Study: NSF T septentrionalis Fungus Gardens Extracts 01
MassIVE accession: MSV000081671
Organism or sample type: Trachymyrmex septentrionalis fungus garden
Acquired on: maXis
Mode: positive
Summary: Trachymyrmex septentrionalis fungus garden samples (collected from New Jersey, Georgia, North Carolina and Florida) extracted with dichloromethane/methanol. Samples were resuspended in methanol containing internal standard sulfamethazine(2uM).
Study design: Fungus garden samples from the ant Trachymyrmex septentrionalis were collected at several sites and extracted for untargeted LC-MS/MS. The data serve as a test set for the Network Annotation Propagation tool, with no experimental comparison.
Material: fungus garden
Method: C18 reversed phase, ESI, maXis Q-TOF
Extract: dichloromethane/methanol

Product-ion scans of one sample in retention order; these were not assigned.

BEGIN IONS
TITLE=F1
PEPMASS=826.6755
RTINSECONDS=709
309.2771 100
307.2626 67
310.2809 20
308.2663 16
311.2838 6
285.0992 5
267.0832 3
549.2508 2
307.0863 1
221.0807 1
201.1663 1
824.4893 1
823.4861 1
265.0678 1
END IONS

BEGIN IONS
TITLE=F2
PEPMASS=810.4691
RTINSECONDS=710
810.4698 100
623.4940 18
750.6506 17
283.2607 16
751.6555 7
284.2632 7
806.5989 6
747.4805 5
602.5128 5
624.4937 5
807.6190 4
807.5557 4
622.4990 4
748.4944 3
END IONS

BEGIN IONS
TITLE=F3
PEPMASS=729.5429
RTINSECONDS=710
729.5420 100
470.3522 4
498.3744 3
236.1472 2
480.3679 2
282.2802 2
692.6656 2
727.9810 2
710.6738 2
384.3207 1
726.5927 1
643.4858 1
283.1693 1
286.1905 1
END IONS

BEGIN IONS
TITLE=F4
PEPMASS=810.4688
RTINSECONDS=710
810.4707 100
283.2617 12
808.7352 10
807.6367 9
750.6599 7
751.6593 7
806.6085 6
623.4947 4
624.4918 4
284.2661 3
622.4740 3
684.4252 3
723.3477 3
601.5079 3
END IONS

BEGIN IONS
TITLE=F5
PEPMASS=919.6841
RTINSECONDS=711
919.6830 100
362.1594 34
637.2635 33
638.2691 30
917.7245 21
639.2743 16
552.2701 16
380.1719 13
915.6927 13
308.2655 10
551.2587 9
309.2852 9
916.6973 8
640.2701 7
END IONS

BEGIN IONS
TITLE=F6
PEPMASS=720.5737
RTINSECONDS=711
717.5657 100
717.5136 76
718.5886 67
311.2995 60
460.3583 57
717.6059 56
362.3355 54
470.3483 51
484.3538 48
216.1006 43
663.4444 43
717.7033 40
702.6406 36
621.4752 36
END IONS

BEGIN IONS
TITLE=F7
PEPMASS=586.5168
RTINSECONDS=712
304.2592 100
586.5215 91
332.2928 79
310.3039 14
272.2426 12
241.2118 12
276.2313 12
543.4681 11
561.4737 11
358.3031 11
330.2658 11
583.4669 11
299.2793 11
305.2614 10
END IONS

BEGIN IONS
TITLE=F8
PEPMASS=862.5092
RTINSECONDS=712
804.5479 100
745.4753 93
805.5576 69
746.4797 61
621.4880 52
859.6597 28
589.4886 26
860.6852 21
622.4951 20
802.5413 17
859.5221 15
858.7109 15
806.5784 13
362.3408 13
END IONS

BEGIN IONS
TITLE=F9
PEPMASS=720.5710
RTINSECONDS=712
720.5700 100
718.5767 31
717.4307 28
718.6990 21
470.3579 19
294.1864 18
717.5739 18
327.1928 16
278.1372 16
599.4999 15
279.2093 15
171.1190 15
278.0449 13
255.2102 13
END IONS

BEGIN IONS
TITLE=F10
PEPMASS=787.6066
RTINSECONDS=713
787.6041 100
184.0732 59
185.0751 9
699.5518 9
700.5541 7
186.0771 5
698.5342 4
784.5949 4
784.5594 4
683.4268 3
310.2859 3
157.8360 3
701.5651 3
362.3441 3
END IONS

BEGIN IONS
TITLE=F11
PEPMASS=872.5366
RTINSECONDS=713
307.2636 100
309.2785 84
804.5489 77
621.4878 58
745.4739 41
805.5525 37
308.2671 37
868.7064 35
869.7132 33
310.2859 26
747.4811 20
806.5521 16
622.4950 15
870.7110 12
END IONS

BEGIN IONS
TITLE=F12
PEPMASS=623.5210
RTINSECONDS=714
623.5216 100
312.2904 4
357.2928 3
621.4237 3
474.4096 3
252.2660 2
475.4083 2
193.1233 2
338.2940 2
310.3057 2
271.1046 2
538.4385 2
311.2941 2
537.4371 2
END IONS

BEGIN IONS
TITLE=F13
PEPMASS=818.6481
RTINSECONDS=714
818.6514 100
706.5225 29
707.5271 16
708.5256 8
662.5274 7
594.3967 6
530.3826 5
306.1324 5
436.2611 4
760.6027 4
750.6586 3
595.4028 3
697.4417 3
751.6710 3
END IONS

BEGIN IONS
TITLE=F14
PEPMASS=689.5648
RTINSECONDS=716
689.5687 100
687.5543 26
433.3256 23
686.5386 20
686.4269 15
390.3793 14
629.5498 13
686.6101 10
675.4464 6
379.3408 6
434.3398 6
201.0335 6
632.5528 6
309.2812 6
END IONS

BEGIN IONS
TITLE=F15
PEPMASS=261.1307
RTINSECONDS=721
261.1299 100
185.0982 6
242.1397 4
259.1542 4
243.1415 4
189.0958 3
END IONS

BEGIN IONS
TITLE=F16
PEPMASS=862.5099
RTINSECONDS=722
804.5508 100
745.4774 47
805.5479 31
621.4891 27
746.4794 21
622.4937 19
806.5607 12
860.7068 7
277.2182 6
858.6339 6
860.6349 6
309.2813 6
698.4297 6
310.2839 5
END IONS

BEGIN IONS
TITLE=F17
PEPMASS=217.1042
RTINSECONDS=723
217.1021 100
188.1066 11
END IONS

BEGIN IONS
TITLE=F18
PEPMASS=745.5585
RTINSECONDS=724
745.5564 100
743.5858 35
633.4313 18
634.4315 7
309.2782 4
635.4243 4
498.3830 4
521.3082 4
236.1500 3
240.0571 3
742.6132 3
499.3848 3
603.5371 3
265.2524 2
END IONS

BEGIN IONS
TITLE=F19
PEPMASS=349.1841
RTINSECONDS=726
349.1838 100
220.1906 11
347.1730 11
288.9404 8
199.1230 7
287.1407 7
347.1343 6
225.1234 4
END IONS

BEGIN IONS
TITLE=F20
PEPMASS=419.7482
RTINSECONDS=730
184.0720 100
225.0418 48
258.0016 36
181.0287 29
185.0104 25
213.0443 24
253.0709 24
205.0148 24
227.0322 24
239.0582 24
335.1506 24
337.1401 24
339.1654 22
199.0271 21
END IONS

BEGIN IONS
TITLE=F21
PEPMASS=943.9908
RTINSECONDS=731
682.6297 100
683.6425 58
664.6201 28
282.2807 20
943.9972 19
325.0019 19
804.5410 19
184.0712 15
665.6268 14
265.2539 14
621.4744 13
575.5094 12
214.0687 12
745.4796 12
END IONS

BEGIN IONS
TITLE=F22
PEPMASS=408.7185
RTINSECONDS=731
337.2060 100
319.1896 37
338.2108 30
241.9360 24
213.9396 23
258.0052 22
320.2009 22
231.9368 21
182.9272 20
325.7842 19
222.9636 19
334.1465 19
207.0655 18
382.7515 18
END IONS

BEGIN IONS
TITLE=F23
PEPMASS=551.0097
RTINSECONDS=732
441.4659 100
431.4944 68
340.3404 63
484.4373 60
424.9739 58
309.8379 55
471.9830 55
322.8401 53
384.1025 52
413.9600 51
319.1787 50
436.0864 50
472.1310 49
204.9007 48
END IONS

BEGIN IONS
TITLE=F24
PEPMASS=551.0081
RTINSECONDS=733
502.3282 100
423.4518 53
442.4924 51
364.8057 50
398.9775 47
523.9414 45
527.8802 38
479.4484 38
379.9803 36
416.9789 36
467.8814 36
497.4915 36
337.0855 35
308.0113 35
END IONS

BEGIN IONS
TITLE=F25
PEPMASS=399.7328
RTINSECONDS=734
337.2129 100
311.1876 74
319.1894 68
195.9689 65
329.2034 47
355.2206 44
338.2067 41
349.3825 40
210.9733 39
192.9570 34
259.9817 34
377.1000 33
223.9624 33
214.9821 32
END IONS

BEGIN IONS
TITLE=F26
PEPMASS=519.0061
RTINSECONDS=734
395.4842 100
404.4804 26
395.9890 23
498.4779 23
442.4764 22
337.2043 20
377.9669 17
392.2471 16
407.8562 16
342.0472 15
423.7690 15
186.9257 15
507.4915 15
441.9914 14
END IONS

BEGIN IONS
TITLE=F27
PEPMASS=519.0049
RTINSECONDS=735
395.4846 100
386.4740 63
442.4856 48
433.4724 43
451.4880 33
498.9923 30
347.3955 23
377.9790 23
499.1516 23
458.2744 20
478.6597 19
312.9602 19
251.1087 19
424.4987 19
END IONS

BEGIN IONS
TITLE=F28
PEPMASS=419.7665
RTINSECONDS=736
335.1672 100
333.1505 63
337.2066 61
353.1841 42
319.1945 33
334.1751 20
338.2164 19
354.1808 18
355.2226 17
331.1399 17
174.9415 16
329.0080 16
209.0873 15
216.0172 15
END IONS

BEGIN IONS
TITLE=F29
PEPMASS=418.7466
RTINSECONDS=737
335.1653 100
337.2169 28
333.1446 18
333.1598 17
334.1532 17
331.1336 17
319.1938 16
241.9706 16
214.9145 15
339.2137 15
243.0643 14
274.0279 14
337.3477 14
195.9674 13
END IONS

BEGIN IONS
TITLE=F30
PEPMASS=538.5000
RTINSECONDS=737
442.4888 100
507.4900 84
438.7607 82
447.2763 77
455.1599 75
536.4149 74
341.1936 70
165.9400 70
433.4804 70
342.8237 67
314.8222 66
313.0290 65
463.3812 64
474.7423 62
END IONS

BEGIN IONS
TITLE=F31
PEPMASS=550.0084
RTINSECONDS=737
453.9501 100
424.2483 77
386.4566 74
529.4628 73
433.9629 73
387.7280 71
411.9960 70
495.6794 70
230.8962 68
362.2730 67
437.6690 67
345.0023 67
446.6809 67
325.9224 66
END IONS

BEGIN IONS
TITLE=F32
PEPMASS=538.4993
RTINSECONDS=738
395.4771 100
433.4807 86
424.4779 84
438.1292 81
404.4897 68
423.7466 64
442.8695 60
363.1053 59
250.9395 55
300.9164 53
391.8044 50
468.3864 50
438.6800 48
350.7564 47
END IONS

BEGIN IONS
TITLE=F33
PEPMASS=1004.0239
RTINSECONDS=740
944.0005 100
744.6143 21
923.0352 20
945.0050 17
401.1760 16
787.6367 16
214.9118 15
757.8206 15
282.8808 14
348.9726 14
946.0087 13
276.9706 13
284.9551 12
457.3055 12
END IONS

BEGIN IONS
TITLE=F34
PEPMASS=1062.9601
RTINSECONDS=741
1021.9323 100
1039.9425 83
977.9446 74
1040.9484 61
922.0017 36
1005.9670 34
995.9604 34
1057.9386 26
1022.9223 20
248.8963 19
978.9673 18
852.0627 18
889.8996 18
1023.9197 17
END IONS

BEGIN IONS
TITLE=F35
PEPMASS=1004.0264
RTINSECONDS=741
943.9921 100
945.0259 29
248.9003 23
250.9426 22
944.9855 21
539.0213 17
368.2031 17
230.8915 16
766.3815 15
214.9163 14
646.6876 14
817.0905 14
896.5519 13
198.1910 13
END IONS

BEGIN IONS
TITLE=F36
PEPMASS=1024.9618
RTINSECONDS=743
1001.9375 100
983.9274 43
922.0115 39
1011.9346 30
1003.9429 26
985.0463 24
985.9279 23
1004.9838 21
838.4086 19
507.8597 19
516.8378 18
246.9062 17
290.9313 17
1005.9660 15
END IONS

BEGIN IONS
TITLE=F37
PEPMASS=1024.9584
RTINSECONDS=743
1001.9421 100
1003.9468 49
1002.9465 26
922.0000 22
983.9434 21
1005.9706 18
683.1188 18
769.3727 18
1005.4707 14
985.9293 13
1002.0208 13
1011.9434 13
818.0394 13
922.9977 13
END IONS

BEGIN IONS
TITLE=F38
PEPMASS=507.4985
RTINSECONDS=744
386.4776 100
442.4907 51
395.4800 40
424.4763 36
375.7654 35
312.9679 29
466.4855 25
326.8800 25
488.2600 25
451.4979 24
460.4990 24
266.9630 23
347.1743 23
285.8357 21
END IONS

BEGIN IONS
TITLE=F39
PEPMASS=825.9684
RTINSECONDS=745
825.9645 100
644.3657 19
650.7701 18
670.0765 18
692.3684 16
670.3150 16
651.8062 16
623.2660 15
822.0148 15
541.0848 14
340.8255 14
600.6483 14
784.9896 13
691.6014 12
END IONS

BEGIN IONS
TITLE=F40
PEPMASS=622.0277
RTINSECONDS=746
622.0209 100
539.9948 13
541.6531 13
548.1313 12
348.7351 11
418.2590 10
435.9746 10
542.0177 9
462.7917 8
484.6992 8
267.0113 8
415.9687 8
448.8412 7
539.6842 7
END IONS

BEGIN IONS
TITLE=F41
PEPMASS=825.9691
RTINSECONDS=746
825.9662 100
420.2732 12
773.0958 11
283.8715 9
708.6343 9
431.1399 8
386.9327 8
629.5824 8
371.0420 8
579.7673 8
217.8945 8
618.8946 8
528.7899 8
304.9123 7
END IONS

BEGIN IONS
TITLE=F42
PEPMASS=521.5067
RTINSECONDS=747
451.4914 100
395.4865 71
386.4732 68
480.4781 45
442.4827 37
424.4669 32
408.8096 25
395.9784 24
433.9756 24
461.5041 24
490.1661 23
402.8301 20
426.4664 20
330.9637 20
END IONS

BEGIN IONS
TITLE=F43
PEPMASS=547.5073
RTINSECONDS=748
453.9446 100
477.2742 65
186.9462 51
424.4767 50
321.9413 49
410.1697 49
397.0598 48
478.4786 48
395.4813 47
509.1996 47
239.9399 46
380.0102 46
475.0309 45
174.1339 45
END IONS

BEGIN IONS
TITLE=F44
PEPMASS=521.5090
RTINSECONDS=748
395.4845 100
424.4819 54
442.4786 35
368.9697 34
442.4213 27
460.4908 22
377.9852 21
322.9237 18
303.2109 18
397.8128 17
434.9581 17
437.2477 17
296.8726 16
246.0376 15
END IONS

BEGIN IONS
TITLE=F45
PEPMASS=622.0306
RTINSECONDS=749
622.0325 100
539.9980 23
466.8836 21
218.9608 17
287.9984 16
203.0547 16
373.9762 16
542.9597 16
358.8539 15
417.1057 15
239.0892 14
507.7183 14
597.7886 14
274.9430 13
END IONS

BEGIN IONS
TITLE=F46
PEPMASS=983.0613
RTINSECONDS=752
922.0082 100
923.0054 32
943.9945 22
485.9926 21
466.9525 17
826.0182 17
944.9918 16
373.9128 16
572.9512 15
684.8927 15
826.6932 15
829.2297 14
634.7339 13
619.6447 12
END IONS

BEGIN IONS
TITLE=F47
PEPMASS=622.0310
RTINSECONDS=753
622.0295 100
376.9506 16
324.3616 14
540.0165 12
530.7368 12
558.0086 12
620.4075 12
475.1474 11
582.8041 11
185.0288 10
292.0293 10
457.1292 9
585.5527 8
542.0191 8
END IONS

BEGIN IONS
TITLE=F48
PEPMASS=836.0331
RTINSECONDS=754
808.0031 100
836.0277 87
239.0876 18
671.0927 14
291.9444 14
523.8068 14
553.7728 14
573.8314 14
276.0902 13
561.2064 13
454.7527 12
566.7756 12
421.8773 10
520.6292 10
END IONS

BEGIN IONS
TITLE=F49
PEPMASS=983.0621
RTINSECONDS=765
922.0067 100
943.9762 48
923.0234 28
543.1462 17
335.8976 15
598.6569 15
529.0085 14
628.7590 14
396.4135 14
422.4742 14
368.3535 12
453.8915 12
586.7309 12
924.0561 12
END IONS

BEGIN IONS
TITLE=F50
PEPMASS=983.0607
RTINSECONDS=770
922.0070 100
943.9881 22
613.7717 14
428.3730 14
922.0765 12
433.8409 12
515.8990 11
923.0066 11
201.0885 10
452.0765 10
265.2078 9
195.0615 8
424.8010 8
604.9896 7
END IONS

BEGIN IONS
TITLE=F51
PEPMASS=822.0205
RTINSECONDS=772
822.0109 100
690.0103 33
263.8999 32
587.6470 30
466.2238 29
469.0756 28
431.0950 28
683.6890 26
465.8762 25
515.5087 24
733.5341 24
613.1937 24
657.0120 23
625.8073 23
END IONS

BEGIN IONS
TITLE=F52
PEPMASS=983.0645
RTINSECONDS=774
922.0182 100
943.9807 32
922.9999 21
505.9164 14
944.9802 13
410.8761 12
424.8609 12
604.6432 10
564.7183 10
719.0717 10
665.8701 10
198.9728 9
385.8524 9
643.8004 9
END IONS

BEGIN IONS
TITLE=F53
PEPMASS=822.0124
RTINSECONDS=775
822.0149 100
387.0469 25
557.7355 23
803.3951 22
399.8817 21
629.4642 19
450.8295 18
431.1058 18
658.7057 18
584.1970 17
655.7995 15
532.2899 14
558.3345 13
787.1202 13
END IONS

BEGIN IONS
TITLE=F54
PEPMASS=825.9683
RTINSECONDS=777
825.9593 100
822.0199 14
823.0132 13
301.1075 10
547.8579 10
472.9556 9
612.9349 9
677.9685 8
451.8811 8
601.0886 7
666.6917 7
552.6155 7
676.7814 7
695.9415 7
END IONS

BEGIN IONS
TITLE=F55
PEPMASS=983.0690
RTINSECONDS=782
922.0165 100
923.0153 17
580.7885 16
943.9818 15
453.0815 13
672.6580 13
922.1729 12
246.0797 11
846.6802 11
691.6529 10
387.3818 9
616.6412 9
790.9837 9
774.5895 8
END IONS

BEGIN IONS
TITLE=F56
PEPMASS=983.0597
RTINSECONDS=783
922.0002 100
923.0052 26
205.0745 19
711.4586 18
943.9889 18
352.7969 16
922.1796 14
828.5349 14
533.2900 13
345.8293 12
500.8175 11
812.6781 11
829.9909 11
793.7983 11
END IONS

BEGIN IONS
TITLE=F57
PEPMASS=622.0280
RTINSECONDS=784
622.0308 100
540.0055 19
385.9560 8
415.9818 7
353.9651 7
242.8834 6
368.9359 6
444.9891 5
532.8277 5
587.0201 5
367.8795 5
204.0059 5
407.7753 5
478.9836 5
END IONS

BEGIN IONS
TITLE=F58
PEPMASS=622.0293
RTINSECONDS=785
622.0271 100
540.0006 20
286.9485 9
475.9913 9
436.7958 8
523.9482 8
284.9422 8
435.9053 8
538.7482 7
448.7450 7
341.1046 7
278.9735 7
569.1322 6
404.9168 6
END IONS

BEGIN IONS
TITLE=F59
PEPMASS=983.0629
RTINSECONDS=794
922.0131 100
923.0018 25
943.9991 21
391.4454 13
458.0103 13
574.2836 13
617.7580 11
721.1898 10
826.7308 8
922.1068 8
901.9819 7
737.9406 7
655.0828 6
922.2225 6
END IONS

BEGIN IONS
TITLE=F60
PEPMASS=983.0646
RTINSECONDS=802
922.0086 100
943.9826 17
923.0126 17
693.8194 16
715.5570 15
672.6708 15
776.7961 15
949.9460 13
652.8683 11
814.8864 11
578.7264 11
809.8757 11
540.0037 10
619.8811 10
END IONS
